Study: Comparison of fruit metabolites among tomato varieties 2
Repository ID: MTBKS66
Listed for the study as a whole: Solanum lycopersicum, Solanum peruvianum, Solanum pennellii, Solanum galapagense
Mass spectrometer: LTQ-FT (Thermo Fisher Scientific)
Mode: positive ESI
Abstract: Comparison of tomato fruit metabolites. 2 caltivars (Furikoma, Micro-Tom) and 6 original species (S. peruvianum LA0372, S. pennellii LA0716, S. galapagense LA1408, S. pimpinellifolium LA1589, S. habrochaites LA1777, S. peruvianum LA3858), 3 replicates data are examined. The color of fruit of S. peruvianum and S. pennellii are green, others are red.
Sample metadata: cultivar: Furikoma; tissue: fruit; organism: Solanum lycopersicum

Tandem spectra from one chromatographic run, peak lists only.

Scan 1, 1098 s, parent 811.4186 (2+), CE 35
[736.9435,1000]
[680.2424,410]
[788.5201,178]
[1165.5215,147]
[722.9598,119]
[666.2663,113]
[681.0834,97]
[793.7057,80]
[1222.5641,75]
[1164.4922,73]
[1166.5146,63]
[1066.4333,61]
[737.9158,51]

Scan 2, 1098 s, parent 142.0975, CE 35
[97.9862,1000]
[124.1521,516]
[114.0086,399]
[125.0240,286]
[59.9717,146]
[82.9763,52]
[97.1053,46]

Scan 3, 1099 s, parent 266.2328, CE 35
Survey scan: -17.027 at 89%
[238.0527,1000]
[202.0432,535]
[173.9892,98]
[248.2334,77]
[166.0006,76]
[243.7535,58]
[167.1621,57]
[249.1820,46]
[222.9621,45]
[221.9829,43]

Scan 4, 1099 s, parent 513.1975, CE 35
[494.9242,1000]
[265.1114,310]
[247.0766,114]
[476.7298,82]
[477.3737,76]
[481.5120,45]

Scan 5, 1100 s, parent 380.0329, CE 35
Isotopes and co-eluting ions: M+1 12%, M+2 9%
[311.9098,1000]

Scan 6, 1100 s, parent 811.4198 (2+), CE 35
[736.7779,1000]
[680.2517,542]
[737.4870,345]
[788.5168,256]
[1165.5199,193]
[666.2502,124]
[680.9110,119]
[722.7657,102]
[1164.5352,86]
[793.5914,80]
[1222.5244,78]
[1066.5261,68]
[1166.5413,59]
[1065.4580,42]
[1223.5327,42]

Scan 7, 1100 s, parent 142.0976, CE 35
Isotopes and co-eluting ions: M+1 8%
[97.9972,1000]
[124.1189,393]
[114.1245,221]
[60.0506,144]
[101.0084,74]

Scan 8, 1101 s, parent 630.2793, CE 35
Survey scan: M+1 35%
[586.1234,1000]
[612.1346,608]
[348.1181,453]
[466.1873,413]
[304.2150,303]
[568.0358,252]
[594.1725,230]
[247.1573,228]
[283.1765,159]
[550.2997,150]
[449.0396,130]
[405.0730,99]
[472.1640,90]
[203.1657,90]
[303.0585,70]
[366.1953,66]
[431.1351,65]
[221.2505,52]
[384.1927,52]
[484.1200,43]

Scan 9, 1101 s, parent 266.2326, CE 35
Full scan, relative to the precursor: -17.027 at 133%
[238.0101,1000]
[202.0918,717]
[165.9085,144]
[249.1949,133]
[257.9238,92]
[248.0611,71]
[194.9103,61]
[167.0676,51]
[174.1393,48]

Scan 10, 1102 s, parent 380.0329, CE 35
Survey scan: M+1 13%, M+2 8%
[311.9316,1000]

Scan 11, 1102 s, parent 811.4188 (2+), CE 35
[737.0718,1000]
[680.3875,581]
[736.4085,195]
[1165.5435,164]
[788.3574,163]
[723.0783,139]
[793.7277,120]
[666.1910,111]
[1164.5297,86]
[789.0873,79]
[1222.5490,68]
[666.8948,54]
[1066.4561,48]
[995.4280,48]
[1166.4985,46]
[1065.4664,44]

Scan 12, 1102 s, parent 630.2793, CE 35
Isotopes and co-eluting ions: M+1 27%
[586.1392,1000]
[612.1569,663]
[348.1503,528]
[466.2043,423]
[304.1440,283]
[247.2085,274]
[568.1476,220]
[594.1460,199]
[550.1619,156]
[283.2742,153]
[449.1903,113]
[203.1153,106]
[302.9839,102]
[405.1400,94]
[472.3058,89]
[431.1724,83]
[366.1527,73]
[221.2635,72]
[384.2564,66]
[524.1714,57]
[387.1175,55]
[484.2060,40]

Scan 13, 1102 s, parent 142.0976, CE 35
[98.1246,1000]
[124.1359,480]
[114.0788,288]
[125.1617,174]
[60.0758,136]
[96.0527,121]
[83.0537,106]

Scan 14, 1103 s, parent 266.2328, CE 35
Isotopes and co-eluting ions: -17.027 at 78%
[238.0738,1000]
[202.0172,474]
[249.1739,191]
[248.1779,141]
[166.0693,117]
[222.0574,78]
[256.9670,66]
[258.2635,60]
[220.1780,53]
[167.0348,50]
[223.1224,46]
[174.1566,43]

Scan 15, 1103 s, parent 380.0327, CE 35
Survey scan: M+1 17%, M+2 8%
[311.9187,1000]

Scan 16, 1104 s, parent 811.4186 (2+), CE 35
[736.7755,1000]
[680.2285,547]
[737.4485,346]
[788.4791,267]
[1165.5110,176]
[680.9724,157]
[722.7722,140]
[666.5159,140]
[1164.5706,117]
[793.6642,103]
[1222.5223,90]
[1066.4972,80]
[723.4766,59]
[1065.4050,57]
[728.5516,55]
[802.0982,50]
[995.3894,47]
[1221.4634,40]

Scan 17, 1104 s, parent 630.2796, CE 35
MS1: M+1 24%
[586.1459,1000]
[612.2154,552]
[348.1760,486]
[466.1853,407]
[304.1398,264]
[247.1265,256]
[594.0910,244]
[568.0765,172]
[283.1973,132]
[550.2408,120]
[472.1700,99]
[203.1672,95]
[449.2127,80]
[366.1384,67]
[221.1310,67]
[405.0721,64]
[431.1580,64]
[303.1329,53]
[484.1601,49]
[524.1672,43]
[384.2098,42]
[387.0382,41]

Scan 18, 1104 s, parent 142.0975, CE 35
[98.0682,1000]
[124.0553,519]
[114.1344,250]
[121.0605,107]
[125.1340,94]
[101.0235,40]

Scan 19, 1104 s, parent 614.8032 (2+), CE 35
[449.3171,1000]
[596.1346,927]
[448.1062,833]
[290.1512,483]
[597.1599,286]
[602.7233,282]
[560.2470,277]
[352.1831,247]
[273.2269,242]
[434.7996,236]
[450.3858,231]
[452.3305,229]
[239.2019,227]
[401.9130,213]
[453.2242,198]
[687.0754,185]
[414.9785,178]
[456.7926,157]
[776.1287,153]
[334.1828,150]
[483.3137,138]
[308.2119,132]
[578.2880,130]
[454.6032,129]
[565.3984,129]
[847.1946,125]
[570.2568,121]
[221.1382,111]
[426.2164,102]
[847.9133,98]
[436.2579,91]
[574.8113,89]
[408.1697,88]
[366.1836,80]
[297.2285,79]
[511.0615,78]

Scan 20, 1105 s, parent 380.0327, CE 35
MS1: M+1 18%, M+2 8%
[311.9382,1000]

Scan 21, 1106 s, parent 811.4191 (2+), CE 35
[736.9902,1000]
[680.2315,345]
[788.5507,233]
[1165.4963,152]
[666.3647,113]
[722.9880,110]
[680.9946,108]
[1222.5474,71]
[793.6154,68]
[1066.5170,66]
[1164.4880,62]
[728.0865,44]
[802.1406,41]

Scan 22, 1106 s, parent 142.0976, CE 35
[98.0338,1000]
[124.0847,301]
[100.8790,130]
[125.1369,97]
[86.0911,51]

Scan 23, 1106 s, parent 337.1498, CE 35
[319.1520,1000]
[320.2057,183]
[283.2720,144]
[327.8513,77]
[301.1485,63]

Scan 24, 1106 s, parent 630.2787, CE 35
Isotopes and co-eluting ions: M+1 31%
[586.2422,1000]
[612.1869,630]
[348.1676,430]
[466.1979,399]
[247.2567,266]
[594.2451,227]
[568.0567,205]
[304.0864,200]
[283.1483,122]
[221.1423,117]
[449.1426,105]
[550.2098,104]
[203.0468,85]
[366.1320,81]
[454.8508,80]
[567.3663,66]
[405.1130,55]
[410.0660,51]
[431.2718,42]
[524.3026,41]

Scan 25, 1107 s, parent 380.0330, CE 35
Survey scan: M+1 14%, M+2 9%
[311.9239,1000]

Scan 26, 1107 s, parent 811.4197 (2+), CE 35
[736.7853,1000]
[680.4520,556]
[737.4908,333]
[788.3213,176]
[1165.4840,172]
[723.0663,166]
[666.2446,154]
[793.6041,115]
[728.2520,94]
[679.7986,92]
[1066.4460,84]
[789.0428,82]
[1164.5424,78]
[1166.5148,68]
[1222.5731,67]
[802.2018,59]
[666.9645,46]
[681.4098,46]
[1065.5393,44]

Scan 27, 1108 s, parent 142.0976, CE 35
[98.0471,1000]
[124.0964,350]
[114.1459,196]
[125.0890,125]
[132.9173,83]
[138.8436,62]
[100.9437,45]
[70.0327,41]

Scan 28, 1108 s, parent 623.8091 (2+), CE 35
[411.3564,1000]
[606.3549,952]
[379.3632,814]
[605.3438,724]
[189.1780,514]
[436.3389,389]
[542.8459,354]
[412.1567,265]
[195.1110,211]
[591.0037,206]
[448.0536,182]
[375.2532,178]
[563.6356,162]
[861.5806,157]
[501.5583,150]
[462.3348,145]
[495.1321,140]
[607.2100,122]
[427.2787,121]
[413.1348,119]
[514.1841,117]
[794.6051,114]
[531.2406,110]
[1053.4310,106]
[609.2993,106]
[322.8978,99]
[738.9415,97]
[587.3141,93]
[510.1566,93]
[447.1400,90]
[503.3066,90]
[429.1052,89]
[591.8065,88]
[777.7274,87]
[466.2079,87]
[396.3447,86]

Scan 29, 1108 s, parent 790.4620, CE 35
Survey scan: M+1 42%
[772.3312,1000]
[754.2512,58]

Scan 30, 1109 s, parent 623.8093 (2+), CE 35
[411.2437,1000]
[189.2549,434]
[605.1684,375]
[606.2772,306]
[412.3558,240]
[591.3234,181]
[553.3163,180]
[592.1670,162]
[436.2128,135]
[575.4260,130]
[517.1323,126]
[727.0199,117]
[195.1397,112]
[701.3198,110]
[477.1611,99]
[607.1479,94]
[462.1580,91]
[448.3913,81]
[378.7873,76]
[533.1591,75]
[857.3350,74]
[888.8562,73]
[542.8315,72]
[509.2626,70]
[581.0976,67]
[453.0032,65]
[446.9464,64]
[473.2877,63]
[551.1815,63]
[198.1591,62]
[458.2273,62]
[427.1615,61]
[423.2777,56]
[365.3021,55]
[392.0681,54]
[942.9009,52]

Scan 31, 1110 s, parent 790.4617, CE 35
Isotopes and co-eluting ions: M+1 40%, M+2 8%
[772.4257,1000]

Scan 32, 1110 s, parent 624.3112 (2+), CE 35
[606.2927,1000]
[607.2625,576]
[413.3060,286]
[412.3109,212]
[436.2743,134]
[189.2784,92]
[592.4761,84]
[380.2241,75]
[605.6666,70]
[477.3340,66]
[462.1508,54]
[226.2483,53]
[381.2177,52]
[494.8871,47]
[448.3218,45]
[379.4565,44]
[591.6897,42]
[593.1737,42]

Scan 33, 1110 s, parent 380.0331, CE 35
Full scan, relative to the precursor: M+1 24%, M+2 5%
[311.9696,1000]

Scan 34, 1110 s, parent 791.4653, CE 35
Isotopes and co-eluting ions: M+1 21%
[773.3913,1000]
[465.2842,41]

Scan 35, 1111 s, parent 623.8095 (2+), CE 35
[411.2072,1000]
[189.1267,418]
[412.2462,392]
[606.4636,378]
[495.1816,344]
[436.1220,252]
[605.6397,230]
[660.6122,180]
[461.1608,174]
[379.2000,144]
[396.8658,130]
[607.2846,124]
[592.8827,107]
[477.2807,105]
[493.4210,99]
[462.1553,98]
[549.0589,95]
[427.3610,95]
[921.5000,94]
[543.4245,93]
[592.1807,88]
[827.5276,81]
[380.3238,77]
[742.4991,77]
[563.7559,70]
[536.0092,67]
[595.2671,65]
[528.7825,62]
[591.1310,61]
[779.1080,61]
[579.8720,61]
[857.4450,60]
[432.8785,59]
[194.9387,58]
[819.5470,57]
[603.1152,55]

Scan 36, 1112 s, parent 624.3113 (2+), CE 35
[606.2526,1000]
[607.2989,393]
[413.2045,271]
[495.1511,188]
[450.2680,148]
[189.1909,118]
[412.2741,115]
[380.1465,114]
[477.1783,107]
[381.3129,99]
[448.6364,91]
[478.0797,75]
[341.5793,73]
[436.1299,69]
[588.0697,69]
[195.2318,68]
[580.4371,63]
[362.1504,61]
[543.0289,61]
[594.6658,54]
[462.1316,54]
[574.1216,51]
[559.1114,48]
[560.4179,45]
[350.1090,45]
[1235.5726,42]
[473.2023,41]

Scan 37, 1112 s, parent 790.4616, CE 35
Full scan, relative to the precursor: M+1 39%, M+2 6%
[772.4051,1000]
[754.3571,52]

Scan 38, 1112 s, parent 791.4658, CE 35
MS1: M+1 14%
[773.4423,1000]
[755.2582,131]
[747.0717,63]
[629.2615,59]
[611.2559,56]

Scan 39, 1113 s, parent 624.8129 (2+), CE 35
[607.3880,1000]
[413.3066,689]
[606.2368,285]
[381.3148,225]
[395.3591,203]
[593.3162,136]
[415.3789,74]
[608.4697,66]
[477.2067,61]
[495.1386,53]
[436.2269,52]
[380.3108,46]
[412.2514,45]
[195.0566,45]

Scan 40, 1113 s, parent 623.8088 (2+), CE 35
[411.3072,1000]
[606.3096,892]
[477.2935,629]
[605.2359,375]
[379.2957,356]
[414.2784,305]
[189.2408,244]
[397.3605,231]
[595.1663,221]
[427.1926,218]
[849.3872,215]
[436.1833,212]
[495.2018,211]
[591.3244,203]
[462.2367,173]
[418.0469,159]
[526.2130,151]
[517.1623,149]
[412.2594,145]
[429.8998,140]
[535.0734,126]
[459.3297,122]
[563.3436,117]
[592.4105,116]
[429.0291,107]
[813.2148,98]
[448.2172,95]
[195.1690,93]
[518.3953,92]
[642.4421,92]
[887.2963,90]
[613.2436,89]
[339.0472,83]
[775.8010,80]
[570.1158,73]
[500.3484,73]
